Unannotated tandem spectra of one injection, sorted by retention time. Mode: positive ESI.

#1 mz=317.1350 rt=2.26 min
"84.0791","6"|"86.0942","5"|"110.0724","6"|"114.0657","9"|
"129.1029","5"|"134.0463","5"|"147.0668","5"|"151.0721","40"|
"173.1289","9"|"189.0880","100"|"190.0904","8"|"261.1105","13"|
"299.1295","4"

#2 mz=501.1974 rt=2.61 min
"86.0961","10"|"105.0636","8"|"127.0868","8"|"129.1014","13"|
"136.0769","9"|"305.1544","12"|"307.0832","17"|"349.1800","7"|
"369.1172","13"|"393.2087","38"|"394.2112","7"|"395.1308","9"|
"413.1492","8"|"501.1981","100"

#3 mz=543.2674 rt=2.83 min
"70.0642","13"|"86.0964","6"|"110.0703","23"|"129.1007","10"|
"195.0859","9"|"215.1390","11"|"279.1331","100"|"280.1371","21"|
"295.1309","6"|"324.1310","11"|"336.2028","21"|"439.1580","16"|
"440.1565","7"|"510.1960","15"

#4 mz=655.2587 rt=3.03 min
"86.0964","6"|"101.0705","3"|"110.0707","3"|"120.0830","3"|
"136.0729","3"|"171.1109","3"|"201.1232","3"|"215.1402","4"|
"229.1157","3"|"283.1248","3"|"387.1939","4"|"635.2841","5"|
"655.2570","100"

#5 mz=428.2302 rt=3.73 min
"89.0588","13"|"120.0798","6"|"133.0855","11"|"144.0757","3"|
"177.1114","9"|"189.0429","2"|"221.1390","2"|"233.0693","2"|
"277.0934","2"|"403.2090","2"|"425.2234","6"|"425.7230","4"|
"426.2238","2"|"428.2296","100"

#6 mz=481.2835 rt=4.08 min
"145.1018","43"|"161.1330","41"|"171.1185","39"|"173.1339","39"|
"187.1487","56"|"233.1551","42"|"243.1403","48"|"309.1878","56"|
"315.2343","100"|"327.1982","49"|"339.2340","41"|"369.2094","47"|
"375.2544","54"|"385.2404","47"

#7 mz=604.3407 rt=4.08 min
"89.0596","11"|"102.0672","2"|"124.0808","2"|"133.0865","15"|
"144.0778","5"|"166.0918","2"|"177.1125","7"|"221.1400","2"|
"519.2306","6"|"520.2338","2"|"537.2398","6"|"555.2512","6"|
"601.3307","3"|"604.3399","100"

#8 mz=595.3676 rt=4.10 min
"166.0911","5"|"343.1762","5"|"344.1835","13"|"345.1918","59"|
"346.1948","13"|"470.2798","100"|"471.2830","32"|"472.2857","5"|
"593.3510","4"|"595.3673","68"

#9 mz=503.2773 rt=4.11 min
"120.0845","1"|"415.2574","1"|"485.2622","1"|"503.2770","100"

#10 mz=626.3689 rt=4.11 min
"89.0620","7"|"133.0896","11"|"144.0810","4"|"166.0944","5"|
"177.1171","7"|"344.1837","9"|"468.2634","22"|"469.2690","6"|
"593.3503","17"|"594.3566","6"|"595.3578","3"|"623.0508","28"|
"624.0524","8"|"626.3676","100"

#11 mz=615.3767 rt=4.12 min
"89.0625","13"|"133.0890","20"|"148.0784","23"|"190.0899","29"|
"202.0902","62"|"281.1727","9"|"315.1769","43"|"327.1776","34"|
"367.1719","19"|"448.2682","8"|"470.2820","9"|"492.2622","100"|
"493.2647","29"|"595.3682","11"

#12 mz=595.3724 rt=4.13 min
"166.0922","5"|"344.1861","7"|"345.1945","64"|"346.1974","15"|
"470.2833","100"|"471.2866","31"|"472.2895","5"|"595.3716","67"

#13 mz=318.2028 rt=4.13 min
"91.0573","27"|"100.0789","10"|"117.0738","15"|"127.0545","47"|
"129.0744","15"|"131.0897","21"|"140.0579","100"|"141.0602","9"|
"143.0907","7"|"157.1069","16"|"171.1012","31"|"197.0986","14"|
"214.1267","32"|"271.1545","7"

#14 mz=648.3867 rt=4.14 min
"89.0631","5"|"133.0911","7"|"144.0821","5"|"166.0964","4"|
"177.1182","6"|"188.1097","1"|"210.1239","1"|"221.1458","1"|
"265.1761","1"|"617.3552","2"|"645.3743","2"|"645.8786","2"|
"646.3765","1"|"648.3866","100"

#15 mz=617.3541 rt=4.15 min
"148.0784","22"|"190.0921","27"|"202.0918","48"|"315.1806","28"|
"327.1808","33"|"367.1742","21"|"393.9837","17"|"476.0125","21"|
"478.0081","28"|"492.2648","66"|"493.2704","18"|"540.0252","86"|
"558.0383","30"|"617.3524","100"

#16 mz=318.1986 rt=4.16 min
"91.0559","32"|"100.0777","11"|"117.0729","13"|"127.0530","47"|
"129.0725","16"|"131.0879","21"|"140.0562","100"|"141.0591","11"|
"143.0890","7"|"157.1049","14"|"171.0989","23"|"197.0973","13"|
"214.1239","33"|"271.1510","7"

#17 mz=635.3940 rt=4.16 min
"89.0617","5"|"100.0772","7"|"127.0545","9"|"133.0879","6"|
"197.0986","9"|"214.1234","16"|"361.1995","17"|"447.2861","5"|
"448.2721","100"|"449.2740","36"|"450.2790","6"|"465.2972","91"|
"466.3006","30"|"635.3907","5"

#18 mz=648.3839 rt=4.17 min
"89.0617","31"|"102.0697","20"|"120.0820","15"|"124.0821","19"|
"129.1041","20"|"131.0731","10"|"133.0892","70"|"136.0780","8"|
"166.0893","8"|"177.1149","19"|"235.1167","10"|"263.1417","9"|
"276.1420","12"|"648.3769","100"

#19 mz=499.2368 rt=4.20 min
"84.0814","6"|"125.1063","20"|"126.0910","11"|"200.1421","5"|
"218.1548","5"|"234.1761","6"|"344.1787","6"|"375.1606","12"|
"468.2555","6"|"481.2183","6"|"483.2448","7"|"487.2763","6"|
"497.2242","19"|"499.2360","100"

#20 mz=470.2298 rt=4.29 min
"131.0853","3"|"180.1018","8"|"287.1381","5"|"329.1460","3"|
"345.1446","100"|"346.1478","14"|"347.1541","10"

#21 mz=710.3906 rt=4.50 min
"110.0701","4"|"136.0741","6"|"293.1314","10"|"458.2610","9"|
"459.2147","4"|"460.2244","8"|"461.2271","4"|"583.3499","13"|
"584.2960","4"|"585.3029","27"|"586.3081","14"|"708.3770","15"|
"708.4291","27"|"710.3888","100"

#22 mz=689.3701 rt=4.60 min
"86.0945","1"|"136.0767","1"|"157.1015","1"|"503.1990","1"|
"515.1974","1"|"524.2559","1"|"541.2428","1"|"563.2245","2"|
"689.3724","100"

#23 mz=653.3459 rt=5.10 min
"129.1030","17"|"458.1366","7"|"462.1422","23"|"570.2217","100"|
"571.2314","35"|"572.2326","8"

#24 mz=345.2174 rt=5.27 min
"146.0600","41"|"147.0556","26"|"161.0696","17"|"184.0744","12"|
"185.0745","9"|"187.0854","10"|"205.0597","11"|"206.0685","19"|
"216.0660","12"|"219.0764","21"|"284.2020","40"|"285.1973","100"|
"286.1987","21"|"345.2184","31"

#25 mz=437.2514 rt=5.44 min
"435.2489","12"|"437.2504","100"

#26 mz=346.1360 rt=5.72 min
"136.9209","100"|"138.9171","4"|"154.9318","36"|"172.9420","18"|
"225.1541","5"|"243.1585","4"|"305.1086","9"|"323.1201","7"|
"341.1306","4"

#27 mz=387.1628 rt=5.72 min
"136.9209","100"|"138.9188","3"|"154.9316","41"|"172.9415","9"|
"190.9519","4"|"225.1509","3"|"272.8346","4"|"305.1093","18"|
"306.1114","4"|"323.1190","16"|"341.1310","11"

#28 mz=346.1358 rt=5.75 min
"136.9215","100"|"138.9175","4"|"154.9317","42"|"156.9268","5"|
"172.9409","18"|"305.1085","8"|"323.1192","6"|"341.1316","5"

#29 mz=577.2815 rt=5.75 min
"142.9377","20"|"311.1260","100"|"312.1277","14"|"313.1269","6"

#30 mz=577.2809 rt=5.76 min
"142.9375","27"|"311.1263","100"|"312.1291","16"|"313.1233","5"

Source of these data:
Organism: Homo sapiens
MS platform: maXis
Preparation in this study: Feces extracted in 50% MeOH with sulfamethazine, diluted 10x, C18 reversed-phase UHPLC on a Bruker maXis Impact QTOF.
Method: C18 RP-UHPLC, Bruker maXis Impact
Clinical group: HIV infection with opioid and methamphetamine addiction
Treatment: no buffer
Material: feces
Extract: 50% methanol
Study: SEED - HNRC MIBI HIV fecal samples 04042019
